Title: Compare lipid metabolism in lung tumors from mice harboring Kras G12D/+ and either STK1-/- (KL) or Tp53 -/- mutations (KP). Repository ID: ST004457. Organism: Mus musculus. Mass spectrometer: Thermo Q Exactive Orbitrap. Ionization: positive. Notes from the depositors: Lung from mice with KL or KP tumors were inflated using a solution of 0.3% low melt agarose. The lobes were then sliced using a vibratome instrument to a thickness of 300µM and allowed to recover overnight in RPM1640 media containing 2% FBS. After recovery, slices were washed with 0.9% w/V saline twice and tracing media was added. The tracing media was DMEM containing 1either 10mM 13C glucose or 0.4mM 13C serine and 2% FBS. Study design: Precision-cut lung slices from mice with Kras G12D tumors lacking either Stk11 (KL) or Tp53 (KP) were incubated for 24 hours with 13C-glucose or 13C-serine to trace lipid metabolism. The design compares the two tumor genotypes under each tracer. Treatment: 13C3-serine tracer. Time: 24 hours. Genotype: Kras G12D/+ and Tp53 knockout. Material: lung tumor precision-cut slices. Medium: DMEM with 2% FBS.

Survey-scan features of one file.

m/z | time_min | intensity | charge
881.514 | 10.78 | 4.6e6 | 1
512.467 | 10.78 | 4.1e6 | 1
1184.770 | 10.78 | 2.7e6 | 1
888.574 | 10.78 | 2.2e6 | 1
853.539 | 10.78 | 1.9e6 | -
800.579 | 10.78 | 1.4e6 | -
893.674 | 10.78 | 1.2e6 | 1
871.547 | 10.78 | 1.1e6 | 1
767.595 | 10.78 | 9.9e5 | 1
1261.814 | 10.78 | 8.1e5 | 1
731.621 | 10.78 | 5.7e5 | 1
928.591 | 10.78 | 5.3e5 | 1
734.532 | 10.78 | 4.6e5 | -
647.422 | 10.79 | 3.2e6 | 1
953.835 | 10.79 | 1.5e6 | 1
665.432 | 10.79 | 1.2e6 | 1
1243.751 | 10.79 | 1.0e6 | 1
945.773 | 10.79 | 8.7e5 | -
761.578 | 10.79 | 7.5e5 | 1
682.459 | 10.79 | 6.7e5 | -
865.578 | 10.79 | 5.6e5 | -
1741.042 | 10.79 | 5.0e5 | -
1717.043 | 10.79 | 4.7e5 | -
959.523 | 10.80 | 1.4e6 | 2
906.829 | 10.80 | 4.9e5 | -
687.543 | 10.81 | 1.1e6 | -
801.582 | 10.81 | 5.8e5 | -
699.543 | 10.81 | 5.6e5 | 1
794.532 | 10.81 | 5.3e5 | -
537.487 | 10.81 | 1.7e6 | 1
772.547 | 10.81 | 9.4e5 | -
994.785 | 10.81 | 9.3e5 | -
840.575 | 10.81 | 7.6e5 | -
734.496 | 10.81 | 7.2e5 | 1
869.552 | 10.81 | 4.7e5 | 1
649.518 | 10.82 | 5.4e6 | -
926.574 | 10.82 | 5.0e6 | 1
817.498 | 10.82 | 1.6e6 | 1
805.540 | 10.82 | 1.3e6 | -
651.524 | 10.82 | 5.2e5 | -
909.548 | 10.83 | 2.4e6 | 1
696.665 | 10.83 | 5.6e5 | -
1630.041 | 10.83 | 5.2e5 | -
847.548 | 10.83 | 4.8e5 | 1
845.590 | 10.84 | 2.2e6 | 1
828.564 | 10.84 | 2.1e6 | 1
806.565 | 10.84 | 8.7e5 | 1
1606.041 | 10.84 | 8.0e5 | 1
723.517 | 10.84 | 4.8e5 | -
798.564 | 10.85 | 1.4e6 | 1
801.552 | 10.85 | 1.3e6 | 1
1542.025 | 10.85 | 1.3e6 | 1
829.538 | 10.85 | 1.3e6 | -
792.516 | 10.85 | 8.8e5 | 1
687.495 | 10.85 | 6.8e5 | -
868.569 | 10.85 | 5.6e5 | 1
1535.055 | 10.85 | 5.4e5 | 1
1745.076 | 10.85 | 4.9e5 | -
769.498 | 10.86 | 4.3e6 | -
1494.027 | 10.86 | 3.7e6 | 1
809.543 | 10.86 | 1.8e6 | 1
777.574 | 10.86 | 8.5e5 | 1
1656.056 | 10.86 | 6.8e5 | 1
1540.006 | 10.86 | 5.9e5 | 1
1527.048 | 10.86 | 5.6e5 | 1
1449.016 | 10.86 | 5.0e5 | 1
729.506 | 10.86 | 4.6e5 | -
1518.025 | 10.87 | 2.5e6 | 1
793.498 | 10.87 | 1.6e6 | 1
882.569 | 10.87 | 8.3e5 | 1
758.569 | 10.87 | 8.1e5 | -
789.679 | 10.87 | 7.5e5 | -
791.551 | 10.87 | 7.1e5 | -
584.488 | 10.87 | 6.7e5 | 1
1771.093 | 10.87 | 5.2e5 | 1
698.453 | 10.87 | 4.6e5 | -
811.521 | 10.88 | 2.9e6 | -
538.482 | 10.88 | 2.2e6 | 1
1632.057 | 10.88 | 1.8e6 | 1
811.595 | 10.88 | 1.4e6 | 1
1608.056 | 10.88 | 1.2e6 | 1
1746.088 | 10.88 | 1.1e6 | 1
1516.007 | 10.88 | 1.0e6 | 1
922.776 | 10.88 | 9.4e5 | 1
810.518 | 10.88 | 8.2e5 | -
1511.053 | 10.88 | 7.4e5 | 1
1354.974 | 10.88 | 6.5e5 | 1
844.614 | 10.88 | 5.4e5 | 1
681.427 | 10.88 | 5.2e5 | -
1631.045 | 10.88 | 4.6e5 | -
1649.082 | 10.88 | 4.5e5 | 1
785.543 | 10.88 | 4.6e6 | 1
768.517 | 10.88 | 2.9e6 | 1
770.502 | 10.88 | 2.1e6 | -
808.512 | 10.88 | 1.7e6 | -
1244.785 | 10.88 | 1.4e6 | 1
794.722 | 10.88 | 8.8e5 | 1
806.532 | 10.88 | 8.6e5 | 1
762.518 | 10.88 | 7.6e5 | -
785.473 | 10.88 | 7.3e5 | -
910.579 | 10.88 | 5.8e5 | 1
826.595 | 10.88 | 5.8e5 | 1
790.499 | 10.88 | 5.3e5 | -
1722.084 | 10.88 | 4.9e5 | 1
745.520 | 10.88 | 4.6e5 | -
785.515 | 10.89 | 2.4e6 | -
761.543 | 10.89 | 2.1e6 | 1
907.530 | 10.89 | 2.0e6 | 1
862.624 | 10.89 | 1.4e6 | 1
969.536 | 10.89 | 5.9e5 | 1
1770.089 | 10.89 | 5.4e5 | -
533.356 | 10.89 | 5.3e5 | 2
566.418 | 10.90 | 2.0e6 | 1
1281.840 | 10.90 | 5.8e5 | 1
744.517 | 10.91 | 1.1e6 | -
712.644 | 10.92 | 4.8e6 | 1
884.806 | 10.92 | 2.5e6 | -
1249.738 | 10.92 | 2.2e6 | 1
870.754 | 10.92 | 2.0e6 | 1
952.832 | 10.92 | 2.0e6 | -
761.515 | 10.92 | 1.9e6 | -
809.515 | 10.92 | 1.4e6 | -
782.531 | 10.92 | 1.3e6 | 1
796.548 | 10.92 | 1.2e6 | 1
786.518 | 10.92 | 1.1e6 | -
1209.746 | 10.92 | 1.1e6 | 1
902.816 | 10.92 | 1.0e6 | -
970.039 | 10.92 | 5.7e5 | 2
787.522 | 10.93 | 3.5e6 | 1
763.522 | 10.93 | 3.2e6 | -
784.512 | 10.93 | 3.2e6 | -
650.522 | 10.93 | 2.6e6 | -
886.579 | 10.93 | 2.3e6 | 1
760.512 | 10.93 | 2.3e6 | -
788.675 | 10.93 | 1.2e6 | -
758.532 | 10.93 | 1.0e6 | 1
1024.677 | 10.93 | 9.6e5 | 1
908.806 | 10.93 | 8.8e5 | 1
762.660 | 10.93 | 6.9e5 | -
760.585 | 10.93 | 5.0e5 | -
838.559 | 10.94 | 5.0e6 | 1
920.769 | 10.94 | 4.0e6 | -
563.503 | 10.94 | 2.9e6 | -
821.532 | 10.94 | 1.7e6 | 1
714.505 | 10.94 | 1.4e6 | 1
864.557 | 10.94 | 8.9e5 | 1
752.542 | 10.94 | 8.4e5 | -
824.579 | 10.94 | 5.9e5 | 1
735.516 | 10.94 | 4.9e5 | -
757.574 | 10.95 | 4.3e6 | 1
776.522 | 10.95 | 1.0e6 | 1
764.525 | 10.96 | 1.0e6 | -
564.506 | 10.96 | 9.6e5 | 1
731.521 | 10.96 | 8.3e5 | 1
797.532 | 10.97 | 4.3e6 | 1
705.553 | 10.97 | 1.1e6 | 1
713.511 | 10.97 | 1.1e6 | -
749.532 | 10.97 | 1.0e6 | 1
676.528 | 10.97 | 7.1e5 | 1
819.515 | 10.97 | 6.4e5 | 1
638.475 | 10.97 | 6.0e5 | -
888.593 | 10.97 | 5.6e5 | 1
567.528 | 10.97 | 5.0e5 | -
794.532 | 10.98 | 9.0e5 | 1
835.580 | 10.98 | 7.8e5 | -
690.506 | 10.99 | 2.9e6 | 1
706.538 | 10.99 | 1.7e6 | -
811.559 | 10.99 | 1.4e6 | 1
770.532 | 10.99 | 6.0e5 | 1
753.543 | 11.00 | 3.8e6 | 1
914.574 | 11.00 | 2.4e6 | 1
811.531 | 11.00 | 2.3e6 | -
637.518 | 11.00 | 2.2e6 | 1
1451.032 | 11.00 | 1.3e6 | 1
897.548 | 11.00 | 1.0e6 | 1
802.520 | 11.00 | 1.0e6 | -
787.558 | 11.00 | 9.3e5 | -
834.527 | 11.00 | 8.1e5 | -
1475.031 | 11.00 | 5.9e5 | 1
752.522 | 11.01 | 5.0e6 | 1
928.590 | 11.01 | 3.5e6 | 1
605.550 | 11.01 | 7.0e5 | -
808.546 | 11.01 | 4.5e5 | -
1356.006 | 11.01 | 3.8e6 | 1
911.564 | 11.01 | 2.1e6 | 1
1458.038 | 11.01 | 9.0e5 | 1
849.548 | 11.02 | 2.5e6 | 1
866.574 | 11.02 | 2.3e6 | 1
837.642 | 11.02 | 1.6e6 | 1
854.646 | 11.02 | 9.9e5 | -
838.541 | 11.02 | 7.3e5 | -
877.634 | 11.02 | 7.0e5 | 1
891.535 | 11.02 | 6.7e5 | 1
653.540 | 11.02 | 5.7e5 | -
788.563 | 11.02 | 5.1e5 | -
814.540 | 11.02 | 5.0e5 | -
810.528 | 11.03 | 2.3e6 | -
730.527 | 11.03 | 1.2e6 | -
513.536 | 11.03 | 7.4e5 | 1
752.579 | 11.03 | 7.4e5 | 1
